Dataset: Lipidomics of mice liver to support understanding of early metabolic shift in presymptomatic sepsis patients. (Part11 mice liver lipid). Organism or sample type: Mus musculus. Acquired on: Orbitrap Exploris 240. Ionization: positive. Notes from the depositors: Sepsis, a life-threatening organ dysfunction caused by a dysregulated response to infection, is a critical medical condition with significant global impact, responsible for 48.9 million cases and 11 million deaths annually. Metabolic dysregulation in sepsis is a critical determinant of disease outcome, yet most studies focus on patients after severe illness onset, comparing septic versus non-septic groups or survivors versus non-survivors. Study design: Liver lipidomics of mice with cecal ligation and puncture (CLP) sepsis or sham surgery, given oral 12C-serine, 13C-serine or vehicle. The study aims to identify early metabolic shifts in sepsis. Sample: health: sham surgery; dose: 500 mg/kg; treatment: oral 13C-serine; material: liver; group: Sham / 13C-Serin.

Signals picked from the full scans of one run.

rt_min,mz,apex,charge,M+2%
13.82,667.671,6.1e5,1,-
13.82,774.601,4.3e5,1,-
13.82,1204.240,4.2e5,1,-
13.82,658.553,3.6e5,1,-
13.82,632.538,2.7e5,1,-
13.83,1086.160,7.2e5,1,101
13.83,1142.221,2.4e5,1,-
13.83,868.681,2.0e5,-,-
13.84,1232.272,1.4e6,1,-
13.84,832.663,1.3e6,1,28
13.84,810.682,1.1e6,1,27
13.84,1076.286,1.1e6,-,-
13.84,1279.222,5.6e5,1,69
13.84,1078.285,4.6e5,1,-
13.84,1278.220,4.1e5,-,-
13.84,1258.108,2.7e5,1,79
13.84,572.460,2.6e5,-,-
13.84,1218.253,2.5e5,1,103
13.84,1257.107,2.2e5,-,-
13.84,573.463,2.1e5,-,-
13.84,843.668,1.6e5,-,-
13.84,1116.320,1.6e5,-,-
13.84,590.551,1.6e5,-,-
13.85,1264.206,7.2e5,1,-
13.85,611.423,3.3e5,1,-
13.85,922.770,2.1e5,1,-
13.85,848.637,1.8e5,1,-
13.86,806.648,1.2e6,1,19
13.86,784.666,1.1e6,1,19
13.86,664.588,5.7e5,1,-
13.86,669.544,5.4e5,1,-
13.86,950.802,3.3e5,1,-
13.86,685.517,2.9e5,1,-
13.86,789.683,2.5e5,-,-
13.86,701.526,1.8e5,-,-
13.86,804.489,1.8e5,-,-
13.86,955.759,1.7e5,-,-
13.86,927.728,1.6e5,-,-
13.88,1084.255,6.8e5,1,34
13.88,1082.254,5.6e5,-,-
13.88,1054.221,3.6e5,1,65
13.88,1444.376,1.6e5,1,-
13.88,388.254,1.5e5,-,-
13.88,1070.238,1.5e5,-,-
13.89,698.255,9.6e5,-,-
13.89,1083.256,6.1e5,-,-
13.89,978.834,1.6e5,1,-
13.90,684.569,9.6e5,1,-
13.90,705.688,5.0e5,1,-
13.90,756.634,1.7e5,-,-
13.91,700.254,5.4e5,1,-
13.92,642.580,1.4e6,1,-
13.92,699.256,6.5e5,-,-
13.92,693.686,6.0e5,-,-
13.92,827.700,4.4e5,1,-
13.92,760.463,2.5e5,-,-
13.93,1132.349,1.4e6,1,31
13.93,1130.348,1.2e6,1,-
13.93,1247.357,9.7e5,-,-
13.93,1102.317,4.5e5,1,72
13.93,227.450,3.8e5,-,-
13.93,558.422,3.4e5,-,-
13.93,610.184,3.1e5,-,-
13.93,440.358,2.8e5,-,-
13.93,468.389,2.7e5,-,-
13.93,628.553,2.7e5,-,-
13.93,305.341,2.4e5,-,-
13.93,687.443,2.3e5,-,-
13.93,716.437,2.0e5,-,-
13.93,566.570,1.9e5,-,-
13.93,584.473,1.9e5,-,-
13.93,216.923,1.9e5,-,-
13.94,1118.244,1.4e6,1,-
13.94,1190.314,1.3e6,1,99
13.94,203.086,1.3e6,-,-
13.94,1241.273,1.3e6,1,108
13.94,1261.372,1.1e6,-,-
13.94,1117.243,9.6e5,-,-
13.94,1221.161,8.5e5,1,-
13.94,1116.244,6.8e5,-,-
13.94,1176.299,5.8e5,1,-
13.94,359.028,5.4e5,-,-
13.94,1174.306,4.7e5,-,-
13.94,1187.303,4.6e5,-,-
13.94,1162.283,4.4e5,-,-
13.94,1386.193,4.2e5,-,-
13.94,484.384,3.8e5,-,-
13.94,1311.195,3.7e5,1,-
13.94,1172.306,3.6e5,1,-
13.94,1444.257,3.5e5,1,-
13.94,1141.211,3.5e5,-,-
13.94,299.062,3.4e5,-,-
13.94,848.515,3.2e5,-,-
13.94,528.410,2.6e5,-,-
13.94,426.342,2.5e5,-,-
13.94,740.554,2.3e5,-,-
13.94,748.542,2.3e5,-,-
13.94,885.640,2.1e5,-,-
13.94,382.316,2.0e5,-,-
13.94,686.202,2.0e5,-,-
